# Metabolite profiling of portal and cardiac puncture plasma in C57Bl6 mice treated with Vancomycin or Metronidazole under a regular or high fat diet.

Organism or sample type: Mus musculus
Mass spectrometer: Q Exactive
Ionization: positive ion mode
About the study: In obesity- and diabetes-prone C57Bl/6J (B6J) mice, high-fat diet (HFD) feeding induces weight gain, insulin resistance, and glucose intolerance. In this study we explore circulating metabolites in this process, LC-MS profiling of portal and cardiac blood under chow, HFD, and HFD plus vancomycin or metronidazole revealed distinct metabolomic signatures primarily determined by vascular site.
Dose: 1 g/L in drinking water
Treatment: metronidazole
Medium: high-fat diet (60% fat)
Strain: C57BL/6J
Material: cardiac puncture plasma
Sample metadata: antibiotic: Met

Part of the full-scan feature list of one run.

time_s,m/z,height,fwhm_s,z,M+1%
241,121.039,5.9e5,10,1,8
241,146.059,9.8e5,9,1,10
241,284.205,2.1e5,13,-,-
242,267.178,4.8e5,13,-,-
242,250.092,2.9e6,12,1,11
242,247.073,2.0e5,23,-,-
244,162.075,2.8e5,1,-,-
246,107.052,4.4e5,11,-,-
247,679.121,2.7e5,8,-,-
247,194.047,8.1e5,9,1,8
248,327.137,2.1e5,8,-,-
248,130.049,9.0e5,11,-,-
248,175.070,4.1e5,10,-,-
248,664.156,4.1e5,5,1,33
248,203.076,3.2e5,8,-,-
248,225.158,2.5e5,7,-,-
248,342.246,2.2e5,10,-,-
248,616.171,7.9e5,10,1,50
248,717.158,5.0e5,5,1,54
248,214.179,4.7e5,7,-,-
248,505.863,4.1e5,8,-,-
248,178.118,3.8e5,6,-,-
248,116.046,3.6e5,2,-,-
248,178.052,3.4e5,6,-,-
248,700.131,2.5e5,4,-,-
248,228.194,2.0e5,14,-,-
248,116.053,2.3e6,5,-,-
248,155.042,7.2e5,6,1,4
248,669.175,6.7e5,8,1,40
248,134.057,6.1e5,6,-,-
248,188.073,4.4e5,10,-,-
248,73.039,3.4e5,6,-,-
249,162.075,4.3e5,1,-,-
249,470.348,3.3e5,10,-,-
249,232.189,2.6e5,7,-,-
249,265.112,2.4e5,4,-,-
249,147.050,2.4e5,16,-,-
249,482.787,1.5e6,6,1,11
249,135.064,6.0e5,6,-,-
249,189.061,4.7e5,11,-,-
249,128.045,3.5e5,7,-,-
249,441.326,2.6e5,10,2,52
249,72.044,2.2e5,7,-,-
250,478.792,6.0e5,6,-,-
250,480.833,3.1e5,8,-,-
250,219.075,2.8e5,14,-,-
250,697.205,2.3e5,7,-,-
250,480.789,1.6e6,6,-,-
250,130.060,3.8e5,5,-,-
250,147.075,3.3e5,8,-,-
250,162.054,3.2e5,9,-,-
250,117.054,2.4e5,6,-,-
250,510.202,2.4e5,4,-,-
250,476.838,9.1e5,9,-,-
250,231.071,5.3e5,9,-,-
250,133.065,5.1e5,3,-,-
250,287.108,4.6e5,7,-,-
250,104.045,3.2e5,8,-,-
250,686.463,2.8e5,2,-,-
250,123.080,2.1e5,12,-,-
250,275.183,2.0e5,1,-,-
251,503.865,4.1e5,8,1,13
251,267.057,1.6e6,7,1,9
251,85.039,2.3e5,13,-,-
251,194.065,1.1e6,9,-,-
251,146.055,3.6e5,8,-,-
251,218.064,2.0e5,10,-,-
251,121.031,2.3e5,14,-,-
252,159.028,9.3e5,10,1,9
252,497.057,5.6e5,45,-,-
252,115.046,2.0e5,2,-,-
252,158.080,6.7e5,7,-,-
252,282.152,3.7e5,7,-,-
252,141.017,3.1e6,4,1,8
252,177.038,4.8e5,9,-,-
252,116.046,1.9e5,1,-,-
253,310.183,1.9e5,9,-,-
253,501.051,6.6e5,47,-,-
253,144.065,4.5e5,13,-,-
253,369.349,4.3e5,1,1,23
254,130.158,1.1e6,15,-,-
254,133.085,3.0e5,13,-,-
254,141.017,3.5e6,6,-,-
254,204.085,6.1e5,12,1,9
254,212.148,4.4e5,11,-,-
254,198.075,2.2e5,11,-,-
255,202.070,4.7e5,16,1,10
255,184.059,3.9e5,14,-,-
255,210.058,2.2e5,11,-,-
255,248.093,2.2e5,9,-,-
255,298.094,3.8e5,7,1,18
256,209.054,1.8e6,11,-,-
256,216.085,1.0e6,16,-,-
256,155.044,7.7e5,9,1,8
256,217.103,7.1e5,8,-,-
256,374.090,6.3e5,7,1,16
256,179.044,5.2e5,10,-,-
256,166.049,4.1e5,9,1,13
257,393.047,3.7e5,51,-,-
258,168.065,2.4e5,10,-,-
259,285.045,5.7e5,47,-,-
259,283.048,3.8e5,34,-,-
259,287.042,3.7e5,45,-,-
259,719.051,3.6e5,46,-,-
259,336.050,8.9e5,50,-,-
259,138.054,7.0e5,9,1,7
259,450.045,2.8e5,48,-,-
259,338.047,1.7e6,51,-,-
259,711.063,1.6e6,53,-,-
259,286.074,1.3e6,8,-,-
259,446.051,1.1e6,53,-,-
259,130.158,1.1e6,1,-,-
259,709.066,8.3e5,52,-,-
259,448.048,7.4e5,47,-,-
259,186.075,5.1e5,10,-,-
260,340.044,1.4e6,50,-,-
260,342.041,5.8e5,49,-,-
260,391.050,4.0e5,47,-,-
260,442.057,3.9e5,50,-,-
260,154.060,3.9e5,10,-,-
260,395.045,2.1e5,43,-,-
260,714.058,2.0e5,29,-,-
260,434.319,1.9e5,9,-,-
260,713.060,1.9e6,53,-,-
260,715.057,1.5e6,53,-,-
260,444.054,1.0e6,48,-,-
260,717.054,8.6e5,50,-,-
260,179.039,6.0e5,30,-,-
260,286.101,2.1e5,10,-,-
260,712.061,2.0e5,24,-,-
260,389.053,2.0e5,39,-,-
261,173.066,1.1e6,2,-,-
261,177.042,6.0e5,30,-,-
261,181.036,2.0e5,18,-,-
262,118.085,4.6e5,5,-,-
262,334.073,2.0e5,6,-,-
262,492.360,2.6e5,10,-,-
263,173.066,2.7e6,2,-,-
263,552.057,2.3e5,23,-,-
263,463.339,2.6e5,10,1,19
263,127.111,3.4e5,12,-,-
264,285.080,4.9e5,11,1,10
264,270.189,2.1e5,5,-,-
264,173.066,3.3e6,2,1,5
264,130.060,1.1e6,3,1,5
264,285.088,4.5e5,10,1,14
264,261.088,4.3e5,13,-,-
264,262.072,3.2e5,16,1,11
264,523.113,2.5e5,3,1,27
264,130.158,1.4e6,5,-,-
264,153.040,9.7e5,9,1,6
264,253.163,5.0e5,6,1,16
264,113.034,2.2e5,6,-,-
265,130.158,1.6e6,2,-,-
265,302.068,4.9e5,13,1,9
265,74.096,1.8e6,21,-,-
265,328.230,2.9e5,6,1,18
267,74.096,1.6e6,2,-,-
267,121.071,1.8e6,4,1,2
268,274.120,3.9e5,6,1,13
268,102.066,1.3e6,7,1,4
269,214.154,3.5e5,4,1,15
269,474.202,1.3e6,4,1,29
269,262.036,2.2e5,4,1,11
270,79.021,4.0e5,2,-,-
270,280.091,2.1e5,5,1,15
271,383.262,2.1e5,6,1,21
271,302.068,7.4e5,9,1,6
271,514.373,2.5e5,8,2,57
272,550.625,2.3e5,4,1,48
274,456.332,2.1e5,8,1,19
274,180.064,1.9e6,5,-,-
274,218.029,4.9e5,8,-,-
274,485.352,2.7e5,8,2,51
274,182.080,2.2e5,5,-,-
274,167.106,1.9e5,11,-,-
275,144.981,8.5e5,12,1,7
275,130.049,1.5e6,5,-,-
275,140.999,3.7e5,44,-,-
275,263.932,2.2e5,6,-,-
275,140.106,5.0e5,10,-,-
275,244.909,2.2e5,6,-,-
276,176.054,1.5e6,5,1,7
276,83.060,7.4e5,11,-,-
276,246.906,3.1e5,7,-,-
276,122.096,2.3e5,10,-,-
276,148.059,2.3e5,8,-,-
276,186.929,6.9e5,7,-,-
276,158.044,5.9e5,6,-,-
276,172.059,4.8e5,8,1,9
276,190.070,2.0e6,8,1,7
276,130.049,1.6e6,1,-,-
276,134.044,6.5e5,6,1,5
276,228.106,2.4e5,7,-,-
276,221.940,2.1e5,6,-,-
277,184.932,1.2e6,7,-,-
277,98.511,9.7e5,6,-,-
277,203.929,7.3e5,7,-,-
277,225.958,2.6e5,6,-,-
277,141.958,2.3e5,6,-,-
277,333.332,2.3e5,6,-,-
277,259.073,4.2e5,6,1,13
277,162.075,3.9e5,10,1,7
277,184.984,2.3e5,6,-,-
277,79.021,2.8e6,1,-,-
277,182.984,5.8e5,5,-,-
277,144.937,2.0e5,6,-,-
278,304.297,1.6e6,8,1,23
278,130.049,1.6e6,1,-,-
278,332.328,9.1e5,8,-,-
278,244.955,6.3e5,6,-,-
278,172.955,6.2e5,5,-,-
278,127.038,6.0e5,10,1,8
278,205.927,4.3e5,6,-,-
278,246.952,4.0e5,7,-,-
278,132.530,3.0e5,4,-,-
278,210.096,3.0e5,8,-,-
278,276.072,2.7e5,7,-,-
278,137.045,2.7e5,4,-,-
278,185.964,2.1e5,5,-,-
278,110.019,2.0e6,5,-,-
278,102.127,8.2e5,17,1,7
278,131.533,7.4e5,5,-,-
278,111.020,7.0e5,6,-,-
278,706.146,2.0e5,4,1,46
278,112.017,2.7e5,6,-,-
278,130.049,1.5e6,2,1,6
278,163.059,4.2e5,11,-,-
278,228.267,2.1e5,9,-,-
279,131.069,2.2e5,3,-,-
279,74.096,3.0e6,12,-,-
279,85.028,8.2e5,10,-,-
279,262.178,5.9e5,12,1,23
279,256.173,4.9e5,7,-,-
279,186.220,3.7e5,9,1,13
279,261.129,2.8e5,5,-,-
279,97.028,3.7e5,7,-,-
279,130.158,3.3e6,13,1,8
279,128.513,7.9e5,2,-,-
280,117.005,6.6e5,2,-,-
280,219.971,2.8e5,2,-,-
280,147.006,6.2e5,2,-,-
281,240.150,2.6e5,5,-,-
281,499.054,9.6e5,44,-,-
281,139.053,6.6e5,3,-,-
281,245.065,5.6e5,1,-,-
281,177.042,7.4e5,1,-,-
282,126.021,2.1e6,2,-,-
282,221.919,8.9e5,1,-,-
282,83.015,7.5e5,2,-,-
282,168.031,1.9e6,2,-,-
282,533.322,1.1e6,1,-,-
282,159.985,8.7e5,2,-,-
282,157.041,2.2e6,3,-,-
282,96.047,1.6e6,5,-,-
282,480.274,1.4e6,2,-,-
282,639.943,8.6e5,2,-,-
282,498.284,4.9e5,1,-,-
282,154.016,4.5e5,1,-,-
284,159.983,1.0e6,6,-,-
284,240.916,4.5e5,4,-,-
284,277.903,1.2e6,1,-,-
284,161.026,1.0e6,8,-,-
284,223.916,5.3e5,2,-,-
284,160.042,4.0e5,6,-,-
284,165.500,9.6e5,2,-,-
285,248.926,1.7e6,4,-,-
285,145.985,1.1e6,4,-,-
285,408.274,5.4e5,4,-,-
285,408.280,5.6e5,1,-,-
286,151.096,5.4e5,5,-,-
286,256.173,1.1e6,3,-,-
286,157.028,3.2e6,5,-,-
286,239.147,3.1e6,7,-,-
286,178.945,2.1e6,1,-,-
286,259.073,5.3e5,8,-,-
287,218.047,1.0e6,3,-,-
287,83.016,6.1e5,2,-,-
287,160.033,2.1e6,9,-,-
287,240.179,6.1e5,3,-,-
288,639.922,6.2e5,2,-,-
288,81.019,1.4e6,2,-,-
288,168.064,1.4e6,6,-,-
289,145.985,8.9e5,2,-,-
289,221.971,8.5e5,6,-,-
289,101.003,2.0e6,10,-,-
289,79.039,1.8e6,6,-,-
289,408.265,5.0e5,2,-,-
290,160.041,3.8e5,5,-,-
290,408.258,4.4e5,2,-,-
290,188.102,1.4e6,2,-,-
290,616.170,5.2e5,5,-,-
290,139.053,4.0e5,3,-,-
290,96.047,9.1e5,5,-,-
291,219.971,1.6e6,7,-,-
291,209.942,2.1e6,7,-,-
291,639.922,8.9e5,2,-,-
291,168.916,5.0e5,5,-,-
291,151.061,3.3e5,1,-,-
291,211.939,9.3e5,2,-,-
291,147.006,8.4e5,2,-,-
292,135.499,2.7e6,3,-,-
292,157.027,1.2e6,2,-,-
292,126.493,1.1e6,2,-,-
293,79.015,2.4e6,2,-,-
293,159.981,8.0e5,2,-,-
293,139.987,2.5e5,2,-,-
293,174.968,7.1e5,1,-,-
293,162.075,9.4e5,1,-,-
293,409.001,7.9e5,1,-,-
294,273.082,1.3e6,3,-,-
294,366.098,9.7e5,3,-,-
294,226.940,6.6e5,3,-,-
294,139.049,3.5e5,5,-,-
294,215.058,3.4e5,4,-,-
294,117.005,1.6e6,7,-,-
294,131.929,1.3e6,6,-,-
294,335.003,5.4e5,2,-,-
294,159.981,5.2e5,3,-,-
294,408.244,3.3e5,2,-,-
294,210.027,3.4e5,5,-,-
295,138.042,2.4e6,6,-,-
295,234.988,9.1e5,6,-,-
295,155.973,7.8e5,3,-,-
295,133.926,5.5e5,3,-,-
295,170.960,2.9e5,2,-,-
295,451.027,1.6e6,4,-,-
295,160.024,1.0e6,2,-,-
295,407.002,8.0e5,1,-,-
295,196.955,2.9e5,6,-,-
295,272.961,2.5e5,5,-,-
295,176.952,2.3e5,5,-,-
295,174.952,1.4e6,7,-,-
295,219.537,1.0e6,2,-,-
295,174.956,9.0e5,3,-,-
295,213.982,6.0e5,3,-,-
295,453.025,5.4e5,5,-,-
296,270.965,1.2e6,5,-,-
296,295.009,7.3e5,2,-,-
296,276.014,6.8e5,4,-,-
296,408.251,3.2e5,2,-,-
296,289.054,6.5e5,3,-,-
296,128.513,1.2e6,5,-,-
296,81.025,3.4e6,2,-,-
296,271.090,1.5e6,7,-,-
297,181.089,6.5e5,4,-,-
297,516.295,5.9e5,1,-,-
297,498.285,5.0e5,2,-,-
297,306.988,4.3e5,2,-,-
297,280.993,1.9e5,4,-,-
297,145.049,3.0e6,9,-,-
297,298.060,2.8e6,5,2,18
297,85.028,2.2e6,10,-,-
297,163.059,1.7e6,6,-,-
297,199.099,1.7e6,8,-,-
297,127.038,1.6e6,6,-,-
297,533.323,1.6e6,3,1,36
297,159.984,4.6e5,3,-,-
297,258.004,5.7e5,5,-,-
297,154.989,4.5e5,5,-,-
297,462.264,3.9e5,1,-,-
297,290.074,2.4e5,2,-,-
297,199.024,1.2e6,4,2,31
297,391.099,6.7e5,2,-,-
297,113.963,5.0e5,3,-,-
297,136.038,4.8e5,1,-,-
297,480.274,3.6e5,3,-,-
297,99.512,3.3e5,4,-,-
298,291.068,2.9e6,3,1,13
298,355.029,4.7e5,2,-,-
298,147.516,4.0e5,2,-,-
298,148.516,3.7e5,1,-,-
298,109.028,3.6e5,3,-,-
298,208.029,1.5e6,6,-,-
298,97.028,8.5e5,8,-,-
298,209.029,8.2e5,2,-,-
298,299.060,7.4e5,3,-,-
298,383.113,6.6e5,7,-,-
298,294.001,5.7e5,4,-,-
298,200.100,4.3e5,2,-,-
298,184.932,3.5e5,1,-,-
298,228.542,9.2e5,3,-,-
298,210.532,4.4e5,3,-,-
298,244.077,1.3e6,4,-,-
298,190.019,3.2e5,3,-,-
298,146.052,3.1e5,2,-,-
298,639.956,2.4e5,3,-,-
299,219.025,4.7e5,2,-,-
299,410.048,3.2e5,5,-,-
299,372.033,3.9e5,1,-,-
299,159.986,3.1e5,5,-,-
299,651.529,4.7e5,2,-,-
299,177.065,3.0e5,1,-,-
300,154.049,2.5e6,5,1,12
300,144.065,2.7e5,7,-,-
300,136.039,1.3e6,4,-,-
300,344.080,8.8e5,3,-,-
300,609.431,3.3e5,2,-,-
300,626.517,3.2e5,3,-,-
300,111.020,8.1e5,4,-,-
